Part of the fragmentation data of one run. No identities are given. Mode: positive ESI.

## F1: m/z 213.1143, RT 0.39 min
strong (>30%): 114.8929
medium (5-30%): 96.9222 112.8958
weak (<5%): 88.1132 127.0858 130.9328 137.0523 195.1006 195.1384 196.1257

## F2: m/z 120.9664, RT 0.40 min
strong (>30%): 120.9637
medium (5-30%): 61.0661 79.9890
weak (<5%): 65.0458 68.0507 79.0721 95.0595 103.1076

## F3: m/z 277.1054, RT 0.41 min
strong (>30%): 112.8955 277.1041
weak (<5%): 96.9240 136.9398 161.0451 202.9322 242.1424 259.1270

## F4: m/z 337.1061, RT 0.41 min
strong (>30%): 337.1051
medium (5-30%): 136.9401 138.9383 236.9140 238.9132
weak (<5%): 59.0622 94.9278 112.8948 114.8926 140.9361 172.9086 178.8769 194.9038 238.9954 239.0269 239.0677 254.8545 255.0197 255.0622 255.0963 277.0613 277.0785 292.8756 292.8933 319.2003

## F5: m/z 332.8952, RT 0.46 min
strong (>30%): 136.9398 234.9176 332.8951
weak (<5%): 251.0551

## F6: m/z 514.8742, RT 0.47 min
strong (>30%): 136.9391 138.9367 176.8734 234.9188 236.9144 316.9205 332.8962 356.8552 416.8799 416.9000 454.8262 514.8819
medium (5-30%): 112.8953 218.9526 274.8813 274.9048 318.8908 318.9135 318.9280 334.8685 334.8868 334.9104 334.9286 348.9372 410.8996 417.1041 470.8680 470.8902

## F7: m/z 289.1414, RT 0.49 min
strong (>30%): 289.1399
medium (5-30%): 272.1887
weak (<5%): 59.0643 114.8952 133.0988 134.1017 151.1113 155.0877 161.1322 194.1229 212.1364 212.1699 235.1989 236.1700 240.1230 240.1675 244.9325 247.0107 253.1796 253.2276 254.1448 254.1774 254.1956 254.2233 271.1494 271.2075 271.2203 272.2260

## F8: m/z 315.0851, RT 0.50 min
strong (>30%): 315.0844
medium (5-30%): 59.0637
weak (<5%): 92.0596 203.0087 205.1096 216.9616 223.1366 225.0585 227.0986 227.1120 233.0282 233.0821 240.0850 242.1956 251.1386 253.0978 255.1178 269.1286 279.1974 280.1463 283.1098 283.1532 297.1094 297.1451 297.2375 298.1695 298.1987 298.2466

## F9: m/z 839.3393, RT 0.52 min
strong (>30%): 425.1361 453.1672
medium (5-30%): 839.3412

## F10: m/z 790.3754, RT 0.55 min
strong (>30%): 387.1825 404.2083 790.3829
medium (5-30%): 267.1238
weak (<5%): 105.0705 121.0659 281.1026 369.1742

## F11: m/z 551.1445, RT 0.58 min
strong (>30%): 453.1678
medium (5-30%): 551.1401

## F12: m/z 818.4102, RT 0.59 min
strong (>30%): 415.2117 432.2383
medium (5-30%): 119.0852 281.1382 387.1804 404.2069 818.4124
weak (<5%): 135.0799 267.1230

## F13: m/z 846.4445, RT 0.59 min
strong (>30%): 415.2103 432.2371
medium (5-30%): 119.0851 135.0798 281.1382 846.4421
weak (<5%): 295.1174 397.2006

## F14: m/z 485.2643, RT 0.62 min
strong (>30%): 71.0621 485.2657
weak (<5%): 133.0848 185.0141 245.0395 284.1786 425.1223 425.1476 450.3112 450.3517 468.3546

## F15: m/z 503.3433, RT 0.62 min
strong (>30%): 88.1133
medium (5-30%): 89.1163 415.2154
weak (<5%): 88.0772 119.0858 416.2135 501.7190

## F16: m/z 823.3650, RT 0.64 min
strong (>30%): 437.1935 823.3678
medium (5-30%): 409.1626
weak (<5%): 453.1693

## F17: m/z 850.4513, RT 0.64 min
strong (>30%): 416.2150 417.2154 418.2204 433.2422 434.2440 435.2468 850.4533
medium (5-30%): 119.0862 120.0895 415.2113 419.2225 432.2390 436.2509 437.1946
weak (<5%): 135.0816 281.1399 282.1422 283.1418 438.1920 454.1734

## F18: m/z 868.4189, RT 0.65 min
strong (>30%): 453.1665 454.1711

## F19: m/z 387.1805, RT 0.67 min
strong (>30%): 105.0705 175.0155 331.1305
medium (5-30%): 121.0644 231.0787 267.1225 275.0655
weak (<5%): 129.0540 147.0637 219.1399 227.0493 281.1047 369.1685 369.1985

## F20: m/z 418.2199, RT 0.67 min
strong (>30%): 119.0856 120.0889 418.2205
medium (5-30%): 121.0929
weak (<5%): 91.0582 105.0661 108.0930 117.0679 118.0718 122.0957 133.0646 134.0702 135.0780 136.0838 137.0887 138.0887 148.0630 249.1116 267.1224 283.1452 284.1508 298.1320 365.2204 383.2211 383.2993 401.2011 401.2378

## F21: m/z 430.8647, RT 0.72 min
strong (>30%): 133.0652 297.1335 415.2107
medium (5-30%): 119.0853 120.0835 134.0679 135.0797 151.0752 261.1213 263.1262 264.1294 279.1240 280.1249 381.2663 395.1851 395.3108 396.2037 413.1964 414.1889 414.2132
weak (<5%): 105.0655 111.0455 129.0561 133.0979 163.0912 281.1453 329.0069

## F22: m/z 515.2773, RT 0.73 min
strong (>30%): 101.1085
medium (5-30%): 100.1131 101.0723 119.0855 416.2164 455.1631 473.1486
weak (<5%): 59.0639 120.0911 135.0835 381.1177 409.1752 415.2144 453.1589

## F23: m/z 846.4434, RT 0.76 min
strong (>30%): 415.2114 432.2383
medium (5-30%): 119.0859 281.1392 846.4433
weak (<5%): 135.0807 295.1180 397.2015

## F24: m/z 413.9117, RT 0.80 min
strong (>30%): 119.0865 263.1290 397.2024
medium (5-30%): 133.0654 135.0814 279.1216 280.1273
weak (<5%): 88.1132 91.0537 107.0860 111.0457 115.0805 129.0528 134.0697 157.1021 159.1176 187.1167 199.1129 207.1032 217.1239 247.1331 261.1171 264.1326 396.1997

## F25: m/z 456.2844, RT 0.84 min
strong (>30%): 59.0624 88.1131
medium (5-30%): 156.1382 318.0884 319.0914 327.1995 439.3315
weak (<5%): 60.0659 119.0860 403.3250 421.3370

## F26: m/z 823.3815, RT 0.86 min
strong (>30%): 409.1661 437.1940 823.3774
medium (5-30%): 407.1836 408.1872 438.1987 439.2024 453.1662
weak (<5%): 409.2540 454.1718 455.1694

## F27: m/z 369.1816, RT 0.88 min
strong (>30%): 313.1192 369.1837
medium (5-30%): 83.0503 133.0659 173.0952 175.0146 219.1088 257.0547 352.2723
weak (<5%): 115.0782 145.1032 249.1356 257.0683 295.2225 337.2610 351.2428 351.2829

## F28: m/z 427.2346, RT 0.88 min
strong (>30%): 427.2320
medium (5-30%): 59.0631
weak (<5%): 89.0614 119.0858 133.0659 133.0860 159.0780 284.1736 307.1781 340.2106 410.3232

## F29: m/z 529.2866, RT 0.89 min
strong (>30%): 473.1431
medium (5-30%): 59.0627 409.1709
weak (<5%): 115.0871 115.1255 119.0888 230.2564 231.2349 260.0166 365.1252 365.1476 409.1931 469.1434 469.1880

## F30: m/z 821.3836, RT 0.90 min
strong (>30%): 407.1827 437.1936 821.3841
medium (5-30%): 453.1671 479.2406

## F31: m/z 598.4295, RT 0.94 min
strong (>30%): 230.2477
weak (<5%): 211.2040 538.1981 557.3185

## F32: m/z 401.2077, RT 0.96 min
strong (>30%): 59.0630 401.2080
medium (5-30%): 88.1134
weak (<5%): 89.1161 188.1150 234.1189 239.1308 341.0985 345.1411 352.2634

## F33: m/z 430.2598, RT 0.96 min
strong (>30%): 88.1127 430.2587
medium (5-30%): 115.0770 133.0647 251.1254 279.1229 413.1986 413.2266
weak (<5%): 119.0862 263.1316

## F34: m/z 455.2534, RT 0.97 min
strong (>30%): 455.2546
medium (5-30%): 59.0627 318.0878
weak (<5%): 119.0891 219.0914 263.1217 438.3398 453.7257

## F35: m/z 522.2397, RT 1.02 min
strong (>30%): 393.0896 449.1489 505.2220
medium (5-30%): 105.0703 337.0248 385.1653
weak (<5%): 119.0487 129.0550 260.9891 265.1073 399.1469

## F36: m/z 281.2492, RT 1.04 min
strong (>30%): 149.0232 150.0260 151.0279
medium (5-30%): 121.0282 133.0631 205.0880 206.0889 207.0924 245.2279 281.2478
weak (<5%): 57.0746 71.0862 81.0700 97.1019 105.0687 109.1003 119.0856 122.0318 123.0350 123.1134 135.0807 137.1346 225.1052 253.2448 263.2339

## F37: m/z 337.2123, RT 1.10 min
strong (>30%): 59.0620 337.2170
medium (5-30%): 133.0648 187.1098 279.0923
weak (<5%): 119.0849 129.0737 133.0810 157.1022 159.1148 263.1940 305.2152 319.2522

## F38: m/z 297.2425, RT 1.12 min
strong (>30%): 149.0229 150.0260 279.2285 280.1622
medium (5-30%): 121.0264 205.0826 206.0904 261.2196 265.2133
weak (<5%): 57.0717 67.0532 81.0716 93.0700 95.0876 122.0289 125.0957 133.0683 135.1160 137.1254 149.1328 175.1488 196.1160 237.2220 243.2136 251.2336 265.1689 265.1919 279.1548

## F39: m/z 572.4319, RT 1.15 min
strong (>30%): 572.4375
medium (5-30%): 133.0842 184.0723 185.0760 186.0773 415.2563 555.4086
weak (<5%): 71.0915 89.0619 141.1577 177.1150 185.1924 187.0817 221.1351 229.2163 265.1613 273.2454 274.2604 274.2758 327.1928 387.2950 490.2874 537.2760 555.2905 555.3737 555.3850 570.5250 570.6288

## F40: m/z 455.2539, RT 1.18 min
strong (>30%): 59.0625 455.2527
weak (<5%): 119.0836 119.0925 318.0880 395.1609 395.2182 419.3546 437.3184

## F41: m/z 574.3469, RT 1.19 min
strong (>30%): 279.1595 574.3469
medium (5-30%): 149.0251 205.0853 296.2549 385.2763 515.2758
weak (<5%): 88.1166 131.0090 296.1859 335.2513 335.2610 391.2769 391.2924 516.2822 516.3163

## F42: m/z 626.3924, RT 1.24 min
strong (>30%): 568.3397
medium (5-30%): 184.0726 626.3924
weak (<5%): 550.3350

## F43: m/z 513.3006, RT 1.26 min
strong (>30%): 513.3020
medium (5-30%): 59.0613 454.2312
weak (<5%): 71.0618 146.9819 284.1910 293.1958 327.2029 328.2060 453.1638 453.2023 495.3486 511.7112

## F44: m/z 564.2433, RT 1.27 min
strong (>30%): 413.1955 503.1870 564.2462
medium (5-30%): 133.0639 279.1217 367.1906 461.2003 547.2634
weak (<5%): 119.0827 395.1858 521.2067

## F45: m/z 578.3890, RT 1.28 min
strong (>30%): 520.3386
medium (5-30%): 184.0730 451.1631 561.2700 578.3895
weak (<5%): 395.1051 502.3298

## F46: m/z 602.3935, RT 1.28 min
strong (>30%): 544.3394
medium (5-30%): 184.0731 602.3963
weak (<5%): 526.3266

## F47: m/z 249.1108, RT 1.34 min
strong (>30%): 133.0638 249.1130
medium (5-30%): 77.0392 105.0715 151.0768 166.1314 234.1410
weak (<5%): 69.0373 79.0555 119.0837 143.0836 173.1433 193.1154 219.1135 231.0992

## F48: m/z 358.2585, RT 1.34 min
strong (>30%): 281.2128 309.2068
medium (5-30%): 115.0393 193.1212 221.1183 253.1443 256.9658 277.1826 341.0932 341.2686 358.2599
weak (<5%): 133.0658 133.0977 137.0580 145.1006 151.1144 153.0551 165.0522 173.1313 175.1077 177.1217 179.1079 197.0830 225.1499 239.1265 249.1806 263.2051 291.2386

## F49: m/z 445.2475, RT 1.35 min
strong (>30%): 445.2420
medium (5-30%): 59.0629 363.2256
weak (<5%): 210.1256 267.1574 346.2570 364.2658 378.3080 409.3365 410.2709 410.3438 428.2419 428.3391 428.3580

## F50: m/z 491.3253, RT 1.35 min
strong (>30%): 431.1753 491.3248
medium (5-30%): 184.0727 375.1112
weak (<5%): 59.0616 86.1012 104.1084 105.0709 166.0645 215.1391 223.0511 264.2632 271.1979 271.2066 277.1283 279.1059 319.0524 335.1749 473.3179

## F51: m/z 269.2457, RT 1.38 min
strong (>30%): 251.1993 269.2442
medium (5-30%): 67.0540 166.9628 237.1873 251.2437
weak (<5%): 59.0600 79.0518 109.0997 121.0992 137.1297 141.1209 143.1528 166.9474 227.2021

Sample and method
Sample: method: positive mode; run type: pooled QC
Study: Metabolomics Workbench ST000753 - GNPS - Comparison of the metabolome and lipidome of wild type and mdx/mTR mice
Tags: Metabolomics Workbench, ST000753, MS analysis
